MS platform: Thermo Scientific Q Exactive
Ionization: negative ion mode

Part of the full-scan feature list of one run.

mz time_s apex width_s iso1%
730.928 868 5.8e5 21 -
468.712 868 5.5e5 17 -
652.960 868 4.7e5 13 -
703.962 868 3.9e5 20 -
588.946 868 3.9e5 7 -
521.969 868 3.6e5 18 -
581.459 868 2.8e5 13 -
520.481 868 2.8e5 8 -
575.493 868 2.6e5 12 -
797.460 868 2.3e5 7 -
261.111 868 1.3e5 9 -
539.957 869 9.6e5 15 35
509.989 869 5.6e5 16 -
856.977 869 4.8e5 16 -
457.954 869 4.7e5 7 -
812.931 869 4.6e5 9 -
493.993 869 4.6e5 17 -
686.476 869 4.4e5 17 -
570.986 869 4.2e5 11 -
820.961 869 3.6e5 21 -
651.929 869 3.6e5 12 -
179.050 869 3.6e5 14 -
894.932 869 3.2e5 16 -
790.947 869 3.2e5 13 -
754.945 869 3.2e5 16 -
836.946 869 2.7e5 14 -
890.939 869 2.6e5 8 -
918.948 869 1.6e5 5 -
767.938 869 1.1e5 8 -
662.961 870 7.1e5 15 -
755.958 870 6.5e5 11 -
424.981 870 4.8e5 17 -
141.967 870 4.5e5 13 -
569.005 870 3.8e5 9 -
282.808 870 2.7e5 8 -
622.462 870 2.7e5 8 -
694.004 870 2.2e5 13 -
673.952 872 8.1e5 16 -
849.980 872 6.5e5 38 -
280.978 872 6.5e5 50 -
650.011 872 5.6e5 32 -
890.981 872 4.9e5 13 -
645.475 872 4.5e5 10 -
633.954 872 4.4e5 13 -
931.981 872 4.0e5 9 -
651.009 872 3.9e5 14 -
633.494 872 3.8e5 16 -
837.958 872 3.0e5 13 -
592.493 872 2.9e5 12 -
763.985 872 2.5e5 9 -
943.963 872 1.6e5 8 -
663.463 872 1.5e5 19 -
808.979 873 6.4e5 36 -
895.017 873 6.3e5 34 -
487.001 873 5.3e5 23 -
82.003 873 5.0e5 31 -
746.984 873 3.7e5 9 -
779.960 873 3.5e5 12 -
550.627 873 3.1e5 13 -
612.974 873 2.7e5 14 -
861.962 873 2.7e5 29 -
526.925 873 2.5e5 8 -
680.955 873 1.4e5 9 -
616.496 874 4.9e5 12 -
140.967 874 4.7e5 9 -
227.086 874 3.7e5 37 -
778.990 876 3.1e5 21 -
977.019 876 2.8e5 17 -
551.449 877 5.0e5 16 -
614.985 877 4.0e5 20 -
466.022 877 3.5e5 5 -
548.026 877 3.4e5 10 -
734.014 877 3.2e5 9 -
887.028 877 2.9e5 10 -
664.971 877 1.6e5 14 -
209.004 878 8.9e5 62 -
469.350 878 8.4e5 21 -
920.083 878 6.6e5 7 -
533.991 878 5.8e5 12 -
286.991 878 4.8e5 11 -
755.956 878 4.3e5 5 -
488.088 878 4.3e5 7 -
738.960 878 4.2e5 13 -
652.011 878 3.9e5 8 -
529.986 878 3.8e5 12 -
809.481 878 3.5e5 8 -
570.008 878 3.2e5 6 -
633.540 878 3.2e5 7 -
226.027 878 1.3e5 12 -
767.978 879 7.7e5 36 -
122.985 879 7.1e5 9 -
797.001 879 7.0e5 18 -
570.091 879 5.1e5 9 -
444.041 879 4.1e5 6 -
141.123 879 2.8e5 44 -
630.029 879 2.8e5 6 -
764.026 879 2.4e5 31 -
780.501 881 3.7e5 8 -
659.000 881 3.7e5 20 -
225.994 881 3.5e5 32 -
